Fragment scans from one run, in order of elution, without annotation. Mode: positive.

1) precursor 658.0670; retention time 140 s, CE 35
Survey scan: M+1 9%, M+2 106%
{71.037, 158}; {88.064, 469}; {177.044, 444}; {179.041, 316}; {232.045, 86}; {283.051, 543}; {285.048, 999}; {287.046, 294}; {336.055, 109}; {338.051, 288}

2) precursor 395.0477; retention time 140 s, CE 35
{90.061, 54}; {112.896, 56}; {303.192, 49}; {377.264, 999}; {378.267, 615}

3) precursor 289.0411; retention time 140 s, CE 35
{67.098, 734}; {149.975, 829}; {149.983, 999}; {149.998, 934}; {150.005, 979}; {239.007, 695}; {273.703, 809}

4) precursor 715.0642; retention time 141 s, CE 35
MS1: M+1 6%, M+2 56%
{177.044, 587}; {179.042, 999}; {181.038, 389}; {283.051, 44}; {285.048, 181}; {287.045, 182}; {289.042, 49}; {338.052, 187}; {340.049, 282}; {342.046, 117}

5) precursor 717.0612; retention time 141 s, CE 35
{88.064, 322}; {90.061, 219}; {177.044, 302}; {179.041, 750}; {181.038, 431}; {285.048, 640}; {287.045, 999}; {289.042, 495}; {340.049, 370}; {342.046, 281}

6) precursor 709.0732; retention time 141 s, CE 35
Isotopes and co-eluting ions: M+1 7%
{71.038, 139}; {88.064, 314}; {177.044, 813}; {179.041, 259}; {230.048, 119}; {232.045, 52}; {283.051, 999}; {285.048, 621}; {336.055, 313}; {338.052, 274}

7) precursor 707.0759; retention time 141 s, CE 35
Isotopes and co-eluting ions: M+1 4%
{71.037, 97}; {88.064, 264}; {177.044, 630}; {230.048, 104}; {283.051, 999}; {336.055, 348}; {389.057, 42}

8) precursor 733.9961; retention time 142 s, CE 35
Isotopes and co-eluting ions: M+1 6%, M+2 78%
{91.967, 675}; {108.993, 999}; {110.991, 301}; {197.974, 338}; {199.971, 396}; {303.980, 288}; {305.978, 800}; {307.975, 464}; {358.981, 630}; {360.978, 445}

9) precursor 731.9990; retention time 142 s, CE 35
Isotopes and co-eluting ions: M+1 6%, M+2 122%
{91.967, 570}; {108.993, 999}; {110.991, 200}; {197.974, 431}; {199.971, 324}; {303.980, 391}; {305.978, 576}; {356.984, 247}; {358.981, 526}; {360.978, 189}

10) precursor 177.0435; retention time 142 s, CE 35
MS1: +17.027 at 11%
{62.066, 281}; {71.894, 275}; {119.980, 298}; {136.062, 999}; {155.998, 292}; {158.037, 321}

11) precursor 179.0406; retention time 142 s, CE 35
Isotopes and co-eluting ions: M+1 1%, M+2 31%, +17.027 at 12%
{57.625, 313}; {60.729, 340}; {61.288, 303}; {82.083, 320}; {110.167, 322}; {111.378, 379}; {114.000, 328}; {148.560, 326}; {157.664, 332}; {173.534, 999}

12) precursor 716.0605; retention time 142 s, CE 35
{88.064, 433}; {177.044, 465}; {179.041, 833}; {181.038, 335}; {285.048, 889}; {287.045, 999}; {289.042, 381}; {338.052, 278}; {340.049, 412}; {342.046, 241}

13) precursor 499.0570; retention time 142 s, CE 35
{71.038, 374}; {73.034, 130}; {88.064, 999}; {90.061, 364}; {177.044, 701}; {179.041, 807}; {181.038, 171}; {232.045, 107}; {285.048, 170}; {287.045, 134}

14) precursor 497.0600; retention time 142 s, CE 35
{71.038, 346}; {88.064, 999}; {90.061, 175}; {105.091, 131}; {149.980, 85}; {177.044, 952}; {179.041, 525}; {230.047, 82}; {283.051, 102}; {285.048, 165}

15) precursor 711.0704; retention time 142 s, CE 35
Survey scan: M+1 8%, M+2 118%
{177.044, 999}; {179.041, 647}; {181.038, 69}; {283.051, 137}; {285.048, 199}; {287.045, 50}; {336.055, 142}; {338.052, 281}; {340.049, 94}

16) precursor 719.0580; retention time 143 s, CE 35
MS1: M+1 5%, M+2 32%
{88.064, 357}; {90.061, 308}; {179.041, 718}; {181.038, 610}; {285.048, 390}; {287.045, 999}; {289.042, 806}; {291.039, 207}; {340.049, 288}; {342.046, 368}

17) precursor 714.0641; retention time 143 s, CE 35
{71.038, 212}; {88.064, 384}; {177.044, 595}; {179.041, 739}; {181.038, 228}; {283.051, 386}; {285.048, 999}; {287.045, 667}; {338.052, 447}; {340.049, 492}

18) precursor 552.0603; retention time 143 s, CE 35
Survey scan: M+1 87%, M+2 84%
{71.037, 274}; {88.064, 687}; {177.044, 842}; {179.041, 695}; {283.051, 571}; {285.048, 999}; {287.045, 475}; {336.056, 209}; {338.052, 515}; {340.049, 427}

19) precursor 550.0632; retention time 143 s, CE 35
{71.037, 276}; {88.064, 645}; {177.044, 999}; {179.041, 514}; {230.047, 93}; {283.051, 846}; {285.048, 828}; {336.054, 429}; {338.052, 405}; {389.058, 88}

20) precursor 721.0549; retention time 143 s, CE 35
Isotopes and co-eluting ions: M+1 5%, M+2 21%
{88.064, 320}; {90.061, 396}; {179.041, 604}; {181.038, 684}; {285.048, 220}; {287.045, 820}; {289.042, 999}; {291.039, 469}; {342.046, 370}; {344.043, 261}

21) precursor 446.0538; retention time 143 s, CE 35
{71.037, 521}; {73.034, 175}; {88.064, 999}; {90.061, 300}; {99.045, 180}; {172.163, 86}; {177.044, 429}; {179.041, 691}; {285.048, 162}; {395.295, 89}

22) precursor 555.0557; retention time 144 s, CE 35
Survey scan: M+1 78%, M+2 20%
{88.064, 618}; {177.045, 578}; {179.041, 999}; {181.038, 489}; {285.049, 928}; {287.045, 979}; {289.042, 423}; {338.051, 372}; {340.049, 618}; {342.046, 422}

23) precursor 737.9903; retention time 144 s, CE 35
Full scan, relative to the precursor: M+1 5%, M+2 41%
{91.967, 608}; {93.964, 329}; {108.993, 999}; {110.991, 598}; {199.971, 517}; {305.978, 479}; {307.975, 703}; {309.972, 410}; {360.979, 622}; {362.975, 537}

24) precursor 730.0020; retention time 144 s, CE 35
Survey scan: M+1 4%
{91.967, 598}; {108.993, 999}; {126.020, 104}; {197.974, 519}; {199.971, 153}; {250.977, 167}; {303.980, 651}; {305.977, 403}; {356.984, 491}; {358.981, 424}

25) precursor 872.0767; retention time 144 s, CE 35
{177.044, 613}; {179.041, 607}; {283.051, 583}; {285.048, 797}; {336.054, 397}; {338.052, 999}; {340.049, 518}; {391.055, 471}; {393.052, 329}; {444.059, 314}

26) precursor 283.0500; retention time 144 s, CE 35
{54.124, 791}; {65.845, 699}; {101.463, 816}; {108.770, 744}; {122.287, 844}; {140.004, 786}; {150.078, 999}; {185.001, 835}; {280.382, 972}

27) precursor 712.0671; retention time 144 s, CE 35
{88.064, 451}; {177.044, 764}; {179.041, 603}; {283.051, 603}; {285.048, 999}; {287.045, 415}; {336.055, 201}; {338.052, 581}; {339.049, 197}; {340.049, 290}

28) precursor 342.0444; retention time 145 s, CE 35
{53.068, 284}; {63.290, 326}; {72.665, 303}; {90.061, 437}; {133.803, 294}; {141.637, 291}; {147.365, 309}; {152.057, 449}; {173.535, 999}

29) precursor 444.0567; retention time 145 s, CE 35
{71.037, 302}; {88.064, 999}; {90.061, 98}; {105.091, 100}; {124.041, 89}; {177.044, 430}; {179.041, 177}; {283.051, 100}; {285.048, 94}; {303.103, 72}

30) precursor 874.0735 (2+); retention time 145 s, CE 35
{177.044, 494}; {179.041, 556}; {285.048, 676}; {287.045, 463}; {338.052, 999}; {340.049, 830}; {393.052, 395}; {446.055, 409}; {472.558, 553}; {473.556, 401}

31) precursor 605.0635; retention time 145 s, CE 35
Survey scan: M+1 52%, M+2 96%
{71.037, 213}; {88.064, 579}; {177.044, 713}; {179.041, 509}; {283.051, 543}; {285.048, 999}; {287.045, 327}; {336.055, 168}; {338.052, 419}; {340.049, 174}

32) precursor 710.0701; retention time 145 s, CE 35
{71.037, 177}; {88.064, 467}; {177.044, 955}; {179.041, 440}; {283.051, 999}; {284.047, 146}; {285.048, 912}; {287.046, 135}; {336.055, 400}; {338.052, 492}

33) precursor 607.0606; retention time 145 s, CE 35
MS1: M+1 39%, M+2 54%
{71.038, 270}; {88.064, 589}; {90.061, 249}; {177.044, 640}; {179.041, 822}; {283.052, 329}; {285.048, 999}; {287.045, 932}; {338.051, 355}; {340.049, 428}

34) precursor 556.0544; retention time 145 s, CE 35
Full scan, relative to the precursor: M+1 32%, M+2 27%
{71.037, 434}; {88.064, 651}; {177.044, 338}; {179.041, 999}; {181.039, 843}; {285.048, 638}; {287.045, 981}; {289.042, 526}; {340.049, 504}; {342.046, 352}

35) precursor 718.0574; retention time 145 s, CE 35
{88.064, 383}; {177.044, 359}; {179.041, 909}; {181.038, 547}; {285.048, 702}; {287.045, 999}; {288.041, 278}; {289.042, 657}; {340.049, 432}; {342.046, 352}

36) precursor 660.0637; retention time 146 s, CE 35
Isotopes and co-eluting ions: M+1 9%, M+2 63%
{71.037, 212}; {88.064, 417}; {90.061, 172}; {177.044, 365}; {179.041, 454}; {283.051, 365}; {285.048, 999}; {287.045, 728}; {338.052, 223}; {340.050, 304}

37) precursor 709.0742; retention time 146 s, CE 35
{177.044, 999}; {179.041, 302}; {283.051, 207}; {285.048, 130}; {336.055, 206}; {338.052, 188}

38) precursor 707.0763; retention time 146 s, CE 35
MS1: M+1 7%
{71.037, 81}; {88.064, 245}; {177.044, 585}; {230.048, 95}; {283.051, 999}; {336.055, 348}; {389.058, 50}

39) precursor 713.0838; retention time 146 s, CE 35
{71.038, 170}; {88.064, 272}; {177.044, 625}; {179.041, 709}; {181.038, 150}; {283.051, 396}; {285.048, 999}; {287.045, 566}; {338.052, 362}; {340.049, 307}

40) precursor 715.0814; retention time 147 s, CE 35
{88.064, 353}; {177.044, 516}; {179.041, 895}; {181.038, 351}; {283.051, 260}; {285.048, 996}; {287.045, 999}; {289.042, 283}; {338.052, 290}; {340.049, 435}

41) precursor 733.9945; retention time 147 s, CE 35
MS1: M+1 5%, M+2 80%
{91.967, 646}; {108.993, 999}; {110.991, 330}; {197.974, 352}; {199.971, 417}; {303.980, 314}; {305.978, 719}; {307.975, 410}; {358.981, 547}; {360.978, 456}

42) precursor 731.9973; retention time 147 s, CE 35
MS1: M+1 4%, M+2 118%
{91.967, 622}; {108.993, 999}; {197.974, 414}; {199.971, 317}; {303.980, 450}; {305.978, 631}; {307.975, 185}; {356.984, 266}; {358.981, 543}; {360.978, 239}

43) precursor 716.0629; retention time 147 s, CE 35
{88.064, 419}; {90.061, 250}; {177.044, 390}; {179.041, 786}; {181.038, 346}; {285.048, 820}; {287.045, 999}; {289.042, 296}; {338.051, 275}; {340.049, 481}

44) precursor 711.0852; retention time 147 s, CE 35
{71.038, 187}; {88.064, 309}; {177.044, 747}; {179.041, 515}; {283.051, 684}; {285.048, 999}; {287.045, 234}; {336.055, 197}; {338.052, 389}; {340.049, 134}

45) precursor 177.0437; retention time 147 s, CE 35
{63.840, 197}; {90.443, 258}; {111.771, 239}; {136.062, 999}; {171.234, 208}; {172.055, 226}; {173.547, 370}

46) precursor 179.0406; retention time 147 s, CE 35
{73.880, 367}; {91.950, 410}; {129.146, 440}; {137.046, 999}; {138.050, 655}; {163.131, 356}

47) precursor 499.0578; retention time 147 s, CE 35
{71.037, 404}; {73.034, 125}; {88.064, 999}; {90.061, 278}; {105.091, 102}; {124.041, 77}; {177.044, 657}; {179.041, 826}; {181.038, 159}; {285.048, 132}

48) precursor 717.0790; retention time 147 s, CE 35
{88.064, 345}; {90.061, 243}; {177.044, 326}; {179.041, 831}; {181.038, 481}; {285.048, 661}; {287.045, 999}; {289.042, 513}; {340.049, 369}; {342.046, 286}

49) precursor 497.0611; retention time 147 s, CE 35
{71.037, 250}; {88.064, 991}; {90.061, 78}; {105.091, 109}; {124.041, 66}; {149.993, 104}; {177.044, 999}; {179.041, 470}; {283.051, 71}; {285.048, 164}

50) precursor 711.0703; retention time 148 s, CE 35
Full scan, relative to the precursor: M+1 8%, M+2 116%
{177.044, 999}; {179.041, 679}; {181.038, 66}; {283.051, 137}; {285.048, 191}; {287.045, 50}; {336.055, 139}; {338.052, 276}; {340.049, 94}

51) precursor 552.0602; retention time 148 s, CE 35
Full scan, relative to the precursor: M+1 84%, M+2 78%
{71.037, 218}; {88.064, 632}; {177.044, 726}; {179.041, 779}; {283.051, 530}; {285.048, 999}; {287.046, 427}; {336.055, 254}; {338.052, 534}; {340.049, 283}

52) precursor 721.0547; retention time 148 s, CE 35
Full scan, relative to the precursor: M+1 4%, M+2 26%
{88.064, 303}; {90.061, 430}; {179.041, 577}; {181.038, 707}; {183.035, 207}; {287.045, 775}; {289.042, 999}; {291.039, 428}; {342.046, 401}; {344.043, 258}

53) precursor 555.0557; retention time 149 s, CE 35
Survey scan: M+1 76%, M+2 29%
{88.064, 714}; {90.061, 388}; {177.044, 598}; {179.041, 999}; {181.038, 402}; {285.048, 853}; {287.045, 987}; {289.042, 411}; {340.049, 755}; {342.046, 379}

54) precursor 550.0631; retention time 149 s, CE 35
{71.037, 236}; {88.064, 615}; {90.061, 102}; {177.044, 999}; {179.041, 375}; {283.051, 884}; {285.049, 691}; {336.055, 310}; {338.051, 287}; {391.054, 104}

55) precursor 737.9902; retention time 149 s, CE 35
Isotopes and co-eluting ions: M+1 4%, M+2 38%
{91.967, 659}; {93.964, 335}; {108.993, 999}; {110.991, 581}; {199.971, 576}; {305.978, 568}; {307.975, 793}; {309.972, 450}; {360.978, 768}; {362.975, 659}

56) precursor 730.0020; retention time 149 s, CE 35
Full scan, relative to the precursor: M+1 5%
{91.967, 705}; {108.994, 999}; {110.990, 86}; {197.974, 544}; {199.970, 152}; {250.977, 204}; {303.980, 718}; {305.978, 528}; {356.984, 556}; {358.981, 504}

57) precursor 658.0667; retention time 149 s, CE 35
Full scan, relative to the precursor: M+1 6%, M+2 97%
{71.037, 192}; {88.064, 461}; {177.044, 468}; {179.041, 390}; {232.045, 119}; {283.051, 706}; {285.048, 999}; {287.046, 306}; {338.051, 247}; {340.049, 127}

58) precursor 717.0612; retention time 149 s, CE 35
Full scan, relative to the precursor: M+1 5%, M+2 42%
{177.044, 394}; {179.041, 999}; {181.038, 605}; {183.035, 70}; {285.048, 139}; {287.045, 222}; {289.042, 114}; {338.052, 107}; {340.049, 270}; {342.046, 216}

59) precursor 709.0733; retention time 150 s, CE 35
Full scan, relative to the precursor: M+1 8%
{71.038, 143}; {88.064, 326}; {177.044, 845}; {179.041, 255}; {194.071, 49}; {230.048, 122}; {283.051, 999}; {285.048, 619}; {336.055, 331}; {338.052, 273}

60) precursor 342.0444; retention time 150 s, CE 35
{71.093, 402}; {94.872, 478}; {152.057, 999}; {243.813, 453}; {313.943, 487}

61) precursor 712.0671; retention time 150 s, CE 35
{71.037, 179}; {88.064, 363}; {177.044, 745}; {179.041, 603}; {283.051, 589}; {285.048, 999}; {287.045, 368}; {336.054, 179}; {338.052, 512}; {340.049, 225}

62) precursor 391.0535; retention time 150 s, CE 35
{71.037, 370}; {88.064, 999}; {90.061, 248}; {149.024, 312}; {161.070, 208}; {177.044, 311}; {179.041, 208}; {197.881, 194}; {267.907, 187}; {273.696, 208}

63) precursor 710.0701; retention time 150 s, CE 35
{71.038, 171}; {88.064, 491}; {177.044, 931}; {179.041, 445}; {283.051, 999}; {284.047, 144}; {285.048, 884}; {287.046, 142}; {336.055, 387}; {338.052, 480}

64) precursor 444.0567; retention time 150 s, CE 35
{71.037, 407}; {73.034, 83}; {88.064, 999}; {90.061, 172}; {91.885, 74}; {105.091, 110}; {124.041, 72}; {177.044, 430}; {179.041, 250}; {283.052, 102}

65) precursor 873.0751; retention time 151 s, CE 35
{177.044, 653}; {179.041, 657}; {283.051, 428}; {285.048, 769}; {287.045, 427}; {338.052, 999}; {340.049, 641}; {391.055, 547}; {393.052, 537}; {446.054, 437}

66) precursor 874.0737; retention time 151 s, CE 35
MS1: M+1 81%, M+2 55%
{177.044, 692}; {179.041, 682}; {283.051, 426}; {285.048, 999}; {287.045, 603}; {338.052, 996}; {340.049, 886}; {391.055, 433}; {393.052, 515}; {446.055, 344}

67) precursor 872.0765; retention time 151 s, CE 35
{177.044, 734}; {179.041, 534}; {283.051, 580}; {285.048, 999}; {287.045, 401}; {336.054, 560}; {338.052, 948}; {340.049, 606}; {391.056, 594}; {444.059, 432}

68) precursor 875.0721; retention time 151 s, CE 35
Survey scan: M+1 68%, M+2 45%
{177.044, 550}; {179.041, 737}; {285.048, 731}; {287.046, 614}; {338.052, 999}; {340.049, 927}; {342.046, 409}; {393.052, 669}; {446.056, 458}; {473.557, 344}

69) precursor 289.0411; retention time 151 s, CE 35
{51.028, 862}; {85.007, 810}; {85.105, 919}; {86.889, 874}; {97.093, 852}; {108.057, 842}; {117.993, 886}; {172.897, 893}; {199.098, 999}; {227.895, 930}

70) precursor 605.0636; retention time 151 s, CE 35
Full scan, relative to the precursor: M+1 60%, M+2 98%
{71.038, 237}; {88.064, 516}; {90.061, 165}; {177.044, 625}; {179.041, 618}; {283.051, 563}; {285.048, 999}; {287.045, 386}; {338.052, 424}; {340.050, 266}

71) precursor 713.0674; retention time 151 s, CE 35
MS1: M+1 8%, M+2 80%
{177.044, 885}; {179.042, 999}; {181.038, 231}; {283.051, 85}; {285.048, 216}; {287.045, 119}; {336.055, 86}; {338.052, 292}; {340.049, 235}; {342.046, 44}

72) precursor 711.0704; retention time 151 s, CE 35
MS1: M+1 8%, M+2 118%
{71.038, 174}; {88.064, 307}; {177.044, 775}; {179.041, 511}; {283.051, 701}; {285.048, 999}; {287.045, 244}; {336.055, 205}; {338.052, 390}; {340.049, 140}

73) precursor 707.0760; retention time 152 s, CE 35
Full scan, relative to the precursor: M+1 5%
{71.037, 91}; {88.064, 269}; {177.044, 657}; {230.048, 92}; {283.051, 999}; {336.055, 336}; {389.058, 49}

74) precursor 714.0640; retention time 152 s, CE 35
{71.037, 192}; {88.064, 378}; {177.044, 622}; {179.041, 789}; {181.038, 215}; {283.051, 420}; {285.048, 999}; {287.045, 735}; {338.052, 427}; {340.049, 453}

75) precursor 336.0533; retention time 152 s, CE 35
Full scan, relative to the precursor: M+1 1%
{57.070, 427}; {59.049, 999}; {71.037, 560}; {85.101, 479}; {88.064, 957}; {94.881, 311}; {103.076, 794}; {112.896, 439}

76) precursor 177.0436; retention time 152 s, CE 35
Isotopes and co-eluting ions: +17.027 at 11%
{122.936, 339}; {136.062, 999}; {136.068, 350}; {165.029, 303}

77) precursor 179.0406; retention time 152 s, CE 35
{60.089, 137}; {137.046, 999}; {138.044, 130}; {138.050, 615}

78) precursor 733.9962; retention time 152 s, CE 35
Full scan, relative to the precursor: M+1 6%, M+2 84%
{91.967, 665}; {108.993, 999}; {110.991, 358}; {197.974, 344}; {199.971, 413}; {303.980, 302}; {305.978, 722}; {307.975, 420}; {358.981, 598}; {360.978, 502}

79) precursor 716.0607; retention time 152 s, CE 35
{88.064, 447}; {177.044, 509}; {179.041, 949}; {181.038, 352}; {285.048, 963}; {287.045, 999}; {289.042, 364}; {338.052, 286}; {340.049, 498}; {342.046, 263}

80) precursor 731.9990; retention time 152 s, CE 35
{91.967, 619}; {108.993, 999}; {110.991, 214}; {197.974, 403}; {199.971, 284}; {303.980, 446}; {305.977, 671}; {356.984, 297}; {358.981, 576}; {360.978, 231}

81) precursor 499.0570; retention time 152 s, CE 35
{71.037, 450}; {73.034, 107}; {88.064, 999}; {90.061, 358}; {105.090, 167}; {177.044, 722}; {179.041, 990}; {181.038, 110}; {285.048, 220}; {287.045, 101}

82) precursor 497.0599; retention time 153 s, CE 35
{71.037, 329}; {88.064, 999}; {90.061, 73}; {105.090, 120}; {124.041, 70}; {149.992, 58}; {177.044, 883}; {179.041, 487}; {283.051, 104}; {285.048, 154}

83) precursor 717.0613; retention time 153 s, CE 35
{88.064, 317}; {90.061, 218}; {177.044, 324}; {179.041, 778}; {181.038, 447}; {285.048, 642}; {287.045, 999}; {289.042, 488}; {340.049, 344}; {342.046, 279}

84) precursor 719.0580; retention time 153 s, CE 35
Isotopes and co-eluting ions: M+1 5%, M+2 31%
{88.064, 343}; {90.061, 317}; {177.044, 213}; {179.041, 770}; {181.038, 631}; {285.048, 449}; {287.045, 999}; {289.042, 893}; {340.049, 293}; {342.046, 367}

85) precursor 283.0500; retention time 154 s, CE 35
{112.007, 730}; {123.049, 645}; {136.062, 973}; {150.078, 999}; {226.957, 738}; {237.808, 834}; {255.321, 748}

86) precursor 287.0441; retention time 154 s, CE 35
{64.454, 292}; {64.743, 281}; {84.574, 274}; {95.140, 323}; {102.076, 270}; {108.554, 292}; {113.035, 999}; {142.233, 284}; {143.451, 332}; {194.358, 289}

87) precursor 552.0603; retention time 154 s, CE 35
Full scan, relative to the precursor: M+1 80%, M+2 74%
{71.037, 270}; {88.064, 672}; {177.044, 812}; {179.041, 749}; {283.051, 557}; {285.048, 999}; {287.045, 394}; {336.055, 202}; {338.052, 504}; {340.049, 304}

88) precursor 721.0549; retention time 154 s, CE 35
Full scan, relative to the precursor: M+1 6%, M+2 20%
{88.064, 276}; {90.061, 334}; {179.041, 574}; {181.038, 668}; {285.049, 197}; {287.045, 824}; {289.042, 999}; {291.039, 370}; {342.046, 308}; {344.043, 250}

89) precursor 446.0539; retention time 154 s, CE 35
{71.038, 286}; {73.034, 135}; {88.064, 999}; {90.061, 319}; {99.044, 155}; {105.090, 138}; {177.044, 228}; {179.041, 467}; {285.048, 147}; {287.045, 116}

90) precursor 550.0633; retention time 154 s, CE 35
{71.037, 268}; {88.064, 782}; {177.044, 989}; {179.041, 388}; {230.048, 116}; {283.051, 999}; {285.048, 678}; {336.054, 467}; {338.052, 393}; {444.056, 108}

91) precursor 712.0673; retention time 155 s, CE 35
{177.044, 999}; {178.041, 101}; {179.041, 786}; {181.038, 136}; {283.051, 150}; {285.048, 279}; {287.045, 106}; {336.055, 196}; {338.052, 510}; {340.049, 253}

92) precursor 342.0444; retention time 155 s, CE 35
{70.065, 636}; {73.967, 360}; {152.057, 999}; {247.174, 371}; {252.870, 420}

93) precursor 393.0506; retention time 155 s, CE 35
{57.070, 94}; {209.129, 54}; {292.203, 50}; {293.187, 51}; {302.187, 106}; {376.261, 999}

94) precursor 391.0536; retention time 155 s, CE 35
{64.969, 200}; {71.037, 249}; {88.064, 999}; {89.117, 198}; {90.061, 207}; {149.024, 460}; {179.105, 197}; {275.732, 231}; {351.083, 226}

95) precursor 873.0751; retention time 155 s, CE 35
{177.044, 779}; {179.041, 554}; {283.051, 498}; {285.048, 809}; {287.045, 374}; {336.055, 420}; {338.051, 999}; {340.049, 688}; {391.055, 504}; {393.052, 569}

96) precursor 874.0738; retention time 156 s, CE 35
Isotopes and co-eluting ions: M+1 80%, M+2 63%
{177.044, 599}; {179.041, 735}; {283.051, 385}; {285.048, 999}; {287.045, 588}; {338.052, 969}; {340.049, 826}; {391.055, 500}; {393.052, 614}; {446.055, 463}

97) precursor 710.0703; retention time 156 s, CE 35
{71.037, 196}; {88.064, 434}; {177.044, 999}; {179.041, 404}; {230.048, 151}; {283.051, 965}; {285.048, 901}; {336.054, 390}; {337.053, 151}; {338.052, 496}

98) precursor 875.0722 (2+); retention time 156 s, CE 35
{285.048, 491}; {287.045, 454}; {338.052, 759}; {339.050, 424}; {340.048, 999}; {446.056, 614}; {448.052, 468}; {472.558, 648}; {473.557, 672}; {474.555, 498}

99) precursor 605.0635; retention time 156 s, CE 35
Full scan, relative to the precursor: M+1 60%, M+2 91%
{71.037, 231}; {88.064, 501}; {177.044, 751}; {179.041, 549}; {283.051, 586}; {285.048, 999}; {287.045, 295}; {336.054, 167}; {338.052, 401}; {340.049, 188}

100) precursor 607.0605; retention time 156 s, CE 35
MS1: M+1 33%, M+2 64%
{88.064, 503}; {90.061, 206}; {177.044, 467}; {179.041, 657}; {181.038, 222}; {283.051, 342}; {285.048, 999}; {287.045, 762}; {338.052, 255}; {340.049, 400}

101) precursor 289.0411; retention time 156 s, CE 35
{122.081, 816}; {124.872, 773}; {149.976, 999}; {149.986, 985}; {150.005, 741}; {172.003, 722}; {191.172, 735}; {273.183, 842}

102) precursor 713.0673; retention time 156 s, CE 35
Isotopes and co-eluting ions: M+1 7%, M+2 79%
{177.044, 899}; {179.042, 999}; {181.038, 221}; {283.051, 92}; {285.048, 249}; {287.045, 126}; {336.055, 83}; {338.052, 294}; {340.049, 238}; {342.046, 53}

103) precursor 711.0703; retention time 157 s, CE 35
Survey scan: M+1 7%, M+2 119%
{71.038, 169}; {88.064, 339}; {177.044, 773}; {179.041, 520}; {283.051, 706}; {285.048, 999}; {287.045, 254}; {336.055, 198}; {338.052, 400}; {340.049, 133}

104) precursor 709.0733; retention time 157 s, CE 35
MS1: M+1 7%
{71.037, 142}; {88.064, 372}; {177.044, 812}; {179.041, 248}; {230.048, 115}; {232.045, 51}; {283.051, 999}; {285.048, 636}; {336.055, 320}; {338.052, 285}

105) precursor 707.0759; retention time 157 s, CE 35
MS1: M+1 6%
{71.037, 98}; {88.064, 242}; {177.044, 638}; {230.048, 111}; {283.051, 999}; {336.055, 360}; {389.058, 52}

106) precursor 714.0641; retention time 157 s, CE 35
{88.064, 438}; {90.061, 183}; {177.044, 553}; {179.041, 681}; {181.038, 197}; {283.051, 350}; {285.048, 999}; {287.045, 679}; {338.052, 374}; {340.049, 446}

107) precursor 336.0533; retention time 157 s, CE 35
{57.070, 666}; {59.049, 978}; {71.086, 540}; {85.101, 409}; {88.064, 455}; {103.076, 354}; {112.896, 999}

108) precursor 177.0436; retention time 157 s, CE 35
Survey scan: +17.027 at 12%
{55.354, 214}; {69.864, 196}; {87.364, 220}; {91.174, 220}; {97.993, 226}; {136.062, 999}; {137.046, 234}

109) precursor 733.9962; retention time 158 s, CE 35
{91.967, 592}; {108.993, 999}; {110.991, 333}; {197.974, 309}; {199.971, 410}; {303.981, 297}; {305.978, 679}; {307.975, 420}; {358.981, 510}; {360.978, 461}

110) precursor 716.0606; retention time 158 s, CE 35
{88.064, 532}; {177.044, 451}; {179.041, 883}; {181.038, 401}; {285.048, 958}; {287.045, 999}; {289.042, 378}; {338.052, 254}; {340.049, 579}; {342.046, 235}

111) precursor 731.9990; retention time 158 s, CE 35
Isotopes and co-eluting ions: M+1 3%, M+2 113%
{91.967, 644}; {108.993, 999}; {110.991, 194}; {197.974, 422}; {199.971, 293}; {303.981, 483}; {305.978, 708}; {356.984, 288}; {358.981, 608}; {360.978, 219}

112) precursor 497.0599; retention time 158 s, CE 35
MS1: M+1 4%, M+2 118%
{56.946, 146}; {71.037, 349}; {88.064, 886}; {161.828, 138}; {177.044, 999}; {179.041, 477}; {212.199, 140}; {283.051, 137}; {303.066, 129}; {479.094, 124}

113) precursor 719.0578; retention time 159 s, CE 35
{88.064, 324}; {90.061, 306}; {177.044, 211}; {179.041, 664}; {181.038, 561}; {285.048, 302}; {287.045, 999}; {289.042, 821}; {340.049, 206}; {342.046, 313}

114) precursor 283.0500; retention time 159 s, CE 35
{82.957, 271}; {136.062, 999}; {150.078, 331}; {169.147, 239}

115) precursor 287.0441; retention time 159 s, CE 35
{68.911, 639}; {92.973, 773}; {113.035, 999}; {118.962, 733}; {118.983, 693}; {143.113, 730}; {175.837, 857}; {189.864, 728}; {267.322, 690}; {275.272, 598}

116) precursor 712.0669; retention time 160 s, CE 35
{71.037, 249}; {88.064, 576}; {112.896, 218}; {177.044, 686}; {179.041, 668}; {283.051, 810}; {285.048, 999}; {287.045, 417}; {338.052, 471}; {340.048, 274}

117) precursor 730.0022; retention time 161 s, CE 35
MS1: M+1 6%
{91.967, 603}; {108.993, 999}; {112.896, 167}; {159.948, 124}; {197.974, 508}; {199.971, 160}; {303.981, 675}; {305.978, 410}; {356.985, 517}; {358.981, 410}

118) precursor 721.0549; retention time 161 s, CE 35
{53.913, 238}; {59.061, 999}; {112.896, 434}; {122.067, 240}; {223.817, 271}; {279.003, 308}; {355.379, 264}; {395.094, 336}; {625.111, 246}

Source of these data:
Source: Vibrio cholerae
Mass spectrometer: Thermo Fusion Orbitrap
Sample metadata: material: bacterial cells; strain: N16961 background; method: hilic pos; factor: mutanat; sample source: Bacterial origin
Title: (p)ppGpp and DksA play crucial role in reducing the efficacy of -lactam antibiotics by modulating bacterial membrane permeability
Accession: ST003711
